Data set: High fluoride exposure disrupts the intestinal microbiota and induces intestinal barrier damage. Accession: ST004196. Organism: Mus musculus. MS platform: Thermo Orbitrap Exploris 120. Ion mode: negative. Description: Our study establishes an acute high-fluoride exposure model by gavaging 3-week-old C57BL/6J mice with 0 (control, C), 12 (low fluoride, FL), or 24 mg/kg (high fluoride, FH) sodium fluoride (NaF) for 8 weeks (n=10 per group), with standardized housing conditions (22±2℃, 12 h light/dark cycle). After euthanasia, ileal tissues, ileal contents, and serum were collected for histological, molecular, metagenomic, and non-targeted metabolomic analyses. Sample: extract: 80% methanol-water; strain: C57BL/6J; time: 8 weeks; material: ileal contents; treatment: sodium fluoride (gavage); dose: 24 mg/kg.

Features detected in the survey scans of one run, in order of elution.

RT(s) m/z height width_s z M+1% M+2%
415 153.8682 6.9e5 12 - - -
415 689.5565 6.4e5 3 1 47 -
416 201.8016 4.5e5 11 - - -
416 234.8194 1.9e6 14 - - -
416 235.8195 4.9e5 11 - - -
417 155.8653 4.8e5 12 - - -
418 200.8584 3.2e6 19 - - -
418 236.8165 6.3e5 13 - - -
418 335.9114 4.2e5 16 - - -
418 100.9291 6.1e5 6 - - -
419 455.2460 9.0e5 8 - - -
419 244.8481 7.2e5 18 - - -
420 409.2041 9.0e5 5 - - -
420 100.9290 6.0e5 10 - - -
421 567.4620 2.8e6 3 1 36 7
421 405.1728 1.3e6 3 1 26 6
421 688.4451 4.3e5 10 - - -
421 616.5156 8.6e5 10 - - -
421 395.3519 4.8e5 11 - - -
421 144.9303 4.2e5 8 - - -
421 144.9158 4.3e5 6 - - -
422 380.3151 7.7e5 3 1 29 -
422 438.2770 4.8e5 3 1 26 44
422 502.2255 1.7e6 3 1 32 11
422 100.9299 4.9e5 5 - - -
424 201.8585 7.4e5 18 - - -
424 425.3627 5.5e5 14 - - -
425 407.2464 2.1e6 6 1 32 -
425 379.3207 1.5e6 6 1 25 -
425 98.9389 3.4e6 2 - - -
426 696.4498 7.9e5 10 1 51 -
426 624.5201 1.7e6 10 1 45 -
427 368.3160 1.7e6 3 1 26 -
427 714.4163 5.3e5 10 - - -
428 382.3397 2.0e6 8 - - -
428 614.4911 6.6e5 10 1 48 27
428 482.2645 4.4e5 8 - - -
429 481.2619 1.0e6 9 - - -
430 117.9284 2.1e6 1 - - -
430 98.9390 3.3e6 5 - - -
430 116.9209 1.1e6 2 - - -
430 100.9291 4.9e5 4 - - -
430 568.2339 4.3e5 4 1 46 -
430 526.2469 4.2e5 3 - - -
431 496.3030 2.0e6 3 1 26 -
431 464.2927 1.4e6 3 - - -
431 857.6390 6.2e5 2 1 60 18
431 491.3167 4.7e5 3 1 25 -
431 377.2718 5.0e5 5 1 30 -
432 100.9292 4.8e5 3 - - -
432 405.1728 4.5e5 3 1 29 -
433 98.9389 3.1e6 3 - - -
433 284.8405 4.9e5 18 - - -
433 579.3893 4.6e5 5 1 32 -
433 299.2585 3.7e6 4 1 22 -
433 399.1835 5.0e5 4 1 30 -
433 100.9289 4.4e5 4 - - -
435 431.1886 1.2e6 3 1 39 9
436 696.4059 7.3e5 6 1 66 50
436 100.9286 5.4e5 9 - - -
437 312.8354 3.5e6 28 1 24 7
437 116.9213 2.0e6 2 - - -
437 494.2570 1.9e6 4 1 39 8
437 623.4993 3.0e6 5 1 34 -
437 102.9376 8.7e5 2 - - -
437 248.9600 5.0e5 8 - - -
437 439.2509 4.2e5 8 - - -
437 430.3081 1.0e6 2 1 30 25
437 451.3394 4.6e5 13 - - -
438 533.2909 1.3e6 21 - - -
438 483.2773 1.3e6 13 1 39 -
438 100.9290 1.2e6 6 - - -
438 648.4964 8.5e5 3 1 51 -
438 572.4805 7.3e5 4 1 59 -
438 443.2454 6.9e5 3 1 40 -
438 425.2354 6.7e5 7 1 42 -
438 100.9062 4.4e5 2 - - -
438 128.9282 1.3e6 6 - - -
438 100.9368 1.2e6 6 - - -
438 133.9233 9.7e5 6 - - -
438 527.3173 7.5e5 4 1 40 65
438 328.9030 7.1e5 6 - - -
438 661.4672 6.7e5 4 1 42 -
438 474.2857 6.2e5 2 - - -
438 194.9054 5.4e5 4 - - -
438 195.9972 4.8e5 18 - - -
438 636.4187 4.6e5 3 - - -
438 452.2773 2.7e6 10 - - -
438 555.2719 2.2e6 9 1 36 -
438 99.9256 1.5e6 6 - - -
438 689.5209 1.4e6 4 1 41 17
438 165.0189 1.4e6 4 - - -
438 916.6677 1.3e6 3 1 74 -
438 890.6913 1.1e6 6 1 54 23
438 442.1656 1.0e6 5 1 40 -
438 588.4664 8.6e5 3 - - -
438 187.0469 8.3e5 3 - - -
438 714.5071 7.8e5 6 1 37 -
438 728.6392 7.5e5 3 1 52 -
438 358.1596 6.5e5 3 - - -
